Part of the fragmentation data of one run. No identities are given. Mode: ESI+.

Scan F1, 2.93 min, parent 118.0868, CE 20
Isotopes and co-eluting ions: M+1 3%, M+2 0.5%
118.085|999

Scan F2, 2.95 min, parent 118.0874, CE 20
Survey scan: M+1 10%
118.088|999; 118.103|425

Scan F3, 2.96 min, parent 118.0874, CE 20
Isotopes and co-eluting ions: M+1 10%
118.043|362; 118.078|913; 118.087|999

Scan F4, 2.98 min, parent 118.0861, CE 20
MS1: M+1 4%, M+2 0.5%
103.260|315; 116.185|999

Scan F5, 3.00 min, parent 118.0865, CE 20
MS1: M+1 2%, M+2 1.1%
118.086|999

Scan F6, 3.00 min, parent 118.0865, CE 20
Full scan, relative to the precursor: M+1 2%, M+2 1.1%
118.083|666; 118.090|999

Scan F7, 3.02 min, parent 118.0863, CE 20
104.802|644; 111.196|466; 115.088|444; 118.087|999

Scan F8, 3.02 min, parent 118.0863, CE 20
103.294|999; 118.085|899

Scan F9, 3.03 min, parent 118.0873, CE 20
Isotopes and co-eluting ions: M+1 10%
118.081|838; 118.088|999

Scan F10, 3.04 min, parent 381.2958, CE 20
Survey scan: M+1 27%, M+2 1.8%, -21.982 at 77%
100.077|147; 104.063|217; 135.100|527; 135.119|155; 161.127|225; 194.885|248; 197.135|325; 212.100|178; 281.096|287; 281.202|209; 338.351|318; 381.296|999

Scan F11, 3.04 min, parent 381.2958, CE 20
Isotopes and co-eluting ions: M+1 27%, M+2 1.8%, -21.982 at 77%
117.088|110; 123.111|144; 135.123|999; 137.127|230; 151.116|663; 170.996|226

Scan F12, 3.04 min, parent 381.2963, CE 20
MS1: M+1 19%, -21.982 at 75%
121.100|147; 124.995|198; 128.108|220; 140.138|140; 153.128|382; 157.017|147; 167.124|999; 167.884|147; 232.137|184; 261.013|301; 285.158|147; 342.204|536; 379.733|272; 381.296|330

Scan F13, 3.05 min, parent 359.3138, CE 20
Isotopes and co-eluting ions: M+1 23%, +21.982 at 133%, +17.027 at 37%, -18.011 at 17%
109.104|779; 111.041|205; 125.129|123; 133.058|97; 135.021|169; 137.128|123; 137.139|143; 138.131|435; 140.987|164; 147.109|102; 165.170|241; 177.108|343; 179.183|241; 285.263|92; 332.280|92; 341.293|999; 341.320|133

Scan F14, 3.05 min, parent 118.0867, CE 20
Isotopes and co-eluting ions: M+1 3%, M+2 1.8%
118.086|999

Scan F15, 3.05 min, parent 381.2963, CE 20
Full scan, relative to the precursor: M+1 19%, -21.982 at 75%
109.067|239; 112.993|195; 114.983|261; 125.002|380; 155.138|358; 162.139|358; 172.999|261; 174.982|250; 303.306|402; 381.296|999

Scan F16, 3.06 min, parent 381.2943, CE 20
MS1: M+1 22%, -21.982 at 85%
107.088|555; 111.081|999; 146.980|583; 149.159|638; 161.098|943; 269.229|888

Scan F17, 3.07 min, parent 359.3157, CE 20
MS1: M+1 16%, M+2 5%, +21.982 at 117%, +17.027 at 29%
132.109|488; 140.984|466; 174.034|422; 174.086|533; 192.098|444; 192.980|466; 248.272|599; 285.280|999; 332.285|488; 341.299|466

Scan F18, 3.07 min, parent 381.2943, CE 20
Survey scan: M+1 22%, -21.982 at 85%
118.030|835; 125.133|142; 135.123|470; 148.089|157; 195.120|149; 261.220|142; 270.063|157; 338.335|239; 367.312|179; 381.291|999

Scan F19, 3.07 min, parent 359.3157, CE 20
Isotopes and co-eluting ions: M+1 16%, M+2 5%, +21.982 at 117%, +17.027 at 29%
109.104|493; 111.084|345; 112.122|999; 121.096|382; 298.305|222; 321.214|801; 332.275|308; 341.299|333

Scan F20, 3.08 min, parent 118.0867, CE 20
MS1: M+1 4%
106.129|999; 118.089|689

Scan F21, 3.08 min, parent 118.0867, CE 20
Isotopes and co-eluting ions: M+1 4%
118.082|999

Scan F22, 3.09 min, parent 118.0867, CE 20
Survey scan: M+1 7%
112.660|441; 118.090|999

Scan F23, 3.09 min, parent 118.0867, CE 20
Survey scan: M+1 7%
118.088|999

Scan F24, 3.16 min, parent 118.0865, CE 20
118.087|999

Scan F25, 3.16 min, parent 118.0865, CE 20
118.088|999; 118.095|777

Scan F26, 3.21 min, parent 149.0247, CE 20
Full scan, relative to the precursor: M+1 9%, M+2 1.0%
133.075|999

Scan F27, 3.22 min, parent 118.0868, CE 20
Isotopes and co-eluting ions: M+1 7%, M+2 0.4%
118.088|999

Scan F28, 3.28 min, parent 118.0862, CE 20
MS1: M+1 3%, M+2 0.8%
118.088|999

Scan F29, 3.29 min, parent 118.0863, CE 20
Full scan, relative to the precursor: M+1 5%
118.086|999

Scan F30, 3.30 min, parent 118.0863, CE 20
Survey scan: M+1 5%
118.079|999; 118.089|282

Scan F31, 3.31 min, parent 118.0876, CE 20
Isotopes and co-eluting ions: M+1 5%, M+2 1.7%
113.431|999; 118.084|529

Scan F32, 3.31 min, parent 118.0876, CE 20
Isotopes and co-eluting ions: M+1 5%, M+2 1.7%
118.091|999

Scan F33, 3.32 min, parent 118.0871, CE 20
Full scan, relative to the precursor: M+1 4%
111.773|949; 118.087|999

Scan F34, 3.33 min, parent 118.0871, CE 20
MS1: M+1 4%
118.082|999; 118.090|579

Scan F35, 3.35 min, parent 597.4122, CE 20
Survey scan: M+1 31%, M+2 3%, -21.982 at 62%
122.020|38; 132.002|44; 208.140|20; 255.218|20; 273.253|22; 414.194|46; 584.036|25; 585.877|28; 597.404|999

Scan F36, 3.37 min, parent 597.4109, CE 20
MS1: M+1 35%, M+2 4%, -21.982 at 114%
144.034|21; 147.120|13; 197.128|12; 206.112|12; 211.156|12; 219.976|20; 379.312|12; 559.030|13; 581.754|18; 585.845|13; 597.404|999

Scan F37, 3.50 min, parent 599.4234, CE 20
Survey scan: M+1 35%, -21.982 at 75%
108.903|257; 121.070|333; 129.052|381; 133.087|181; 171.121|324; 178.117|818; 189.073|228; 307.282|999; 347.255|885; 440.119|190; 481.326|400; 502.391|209; 557.980|371

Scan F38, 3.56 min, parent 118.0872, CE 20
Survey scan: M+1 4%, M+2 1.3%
118.087|999

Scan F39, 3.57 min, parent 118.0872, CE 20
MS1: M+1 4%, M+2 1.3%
118.080|619; 118.087|999

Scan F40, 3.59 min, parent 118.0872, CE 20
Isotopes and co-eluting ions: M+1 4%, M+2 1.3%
118.090|999

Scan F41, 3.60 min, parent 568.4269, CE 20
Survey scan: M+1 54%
105.076|460; 119.079|356; 119.089|634; 121.111|589; 133.100|315; 133.110|383; 142.076|500; 143.085|659; 145.099|999; 146.102|599; 147.120|406; 157.098|336; 159.118|691; 160.122|365; 161.102|368; 171.114|465; 175.147|302; 187.151|318; 189.128|394; 192.140|480; 197.135|349; 211.149|357; 213.161|347; 316.224|326; 338.265|323; 476.372|488; 552.452|383; 568.425|708

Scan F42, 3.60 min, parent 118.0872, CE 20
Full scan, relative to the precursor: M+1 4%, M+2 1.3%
118.088|999

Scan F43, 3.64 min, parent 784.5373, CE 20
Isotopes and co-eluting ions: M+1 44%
111.120|55; 123.119|34; 137.134|35; 145.047|47; 163.059|187; 183.206|38; 333.342|61; 351.350|70; 351.368|127; 352.365|182; 369.353|35; 369.366|108; 425.384|368; 425.400|999; 426.403|423; 427.406|35; 443.408|870; 444.388|75; 444.407|174; 444.426|109

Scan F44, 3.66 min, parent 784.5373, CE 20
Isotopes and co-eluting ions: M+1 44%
109.104|31; 125.134|35; 145.054|54; 163.061|90; 333.349|38; 351.353|74; 425.397|999; 426.401|344; 426.433|117; 427.418|34; 443.365|36; 443.404|399; 444.394|36; 444.418|120

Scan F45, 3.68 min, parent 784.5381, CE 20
103.068|59; 111.110|39; 111.120|72; 129.092|49; 145.051|125; 163.066|158; 165.169|54; 181.197|289; 184.072|64; 224.278|49; 251.277|67; 258.249|62; 269.077|75; 291.299|238; 325.108|46; 351.362|94; 369.372|41; 370.384|53; 425.386|833; 425.404|999; 426.404|281; 427.412|39; 428.409|69; 443.410|552; 444.426|553; 445.396|98; 477.275|56; 749.470|72

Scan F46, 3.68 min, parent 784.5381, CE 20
103.044|30; 109.109|39; 111.117|45; 167.177|39; 181.189|39; 184.078|63; 282.285|79; 303.263|48; 317.360|32; 333.342|56; 351.361|70; 425.347|66; 425.399|999; 426.377|284; 426.415|179; 443.413|446; 443.443|51; 444.398|126; 444.419|77

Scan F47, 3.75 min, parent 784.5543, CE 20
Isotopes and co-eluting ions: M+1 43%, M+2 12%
109.106|77; 118.081|69; 141.017|30; 143.036|31; 180.951|37; 194.239|56; 221.226|36; 227.122|41; 237.220|79; 239.237|645; 240.233|35; 261.216|131; 323.254|83; 335.257|35; 353.269|121; 397.262|90; 406.848|77; 415.269|999; 415.310|221; 416.263|244; 416.280|151; 749.508|37; 784.562|44

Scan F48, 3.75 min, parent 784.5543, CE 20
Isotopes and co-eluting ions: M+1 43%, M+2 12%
109.104|74; 121.096|31; 123.118|48; 159.025|57; 159.033|32; 237.225|38; 239.238|572; 240.236|44; 240.246|42; 261.209|79; 261.220|169; 262.228|38; 323.259|85; 335.253|44; 353.262|94; 397.227|35; 397.276|33; 415.265|999; 416.244|40; 416.272|217

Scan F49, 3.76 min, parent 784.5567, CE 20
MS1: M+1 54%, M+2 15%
109.103|33; 121.107|43; 123.111|33; 125.132|32; 141.018|74; 159.125|59; 221.226|34; 237.214|35; 239.239|664; 240.150|48; 240.235|71; 240.251|57; 243.210|111; 261.212|34; 261.225|156; 262.223|34; 313.287|33; 317.241|36; 323.262|36; 335.165|37; 335.267|96; 353.269|59; 397.249|60; 407.344|38; 415.266|999; 416.274|192; 749.505|54; 751.513|45

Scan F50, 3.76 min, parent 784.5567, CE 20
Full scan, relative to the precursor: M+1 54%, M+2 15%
123.117|49; 177.160|32; 216.066|34; 239.191|41; 239.239|608; 239.250|160; 240.236|57; 240.250|45; 261.232|40; 353.274|47; 397.253|49; 398.262|54; 415.265|999; 416.256|65; 416.275|217

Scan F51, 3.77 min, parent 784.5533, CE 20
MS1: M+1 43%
109.108|31; 141.020|62; 159.115|36; 187.155|32; 221.223|49; 237.220|50; 239.217|96; 239.239|613; 240.236|47; 240.245|40; 243.202|36; 257.243|52; 261.210|33; 261.220|88; 262.217|33; 353.267|73; 397.265|31; 415.267|999; 416.272|232; 489.288|90

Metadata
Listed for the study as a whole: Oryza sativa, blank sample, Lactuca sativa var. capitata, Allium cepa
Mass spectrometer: Waters Xevo G2 Q-Tof
This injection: organism: Cucurbita pepo var. melopepo; tissue: fruit storage parenchyma(fruit flesh)
Title: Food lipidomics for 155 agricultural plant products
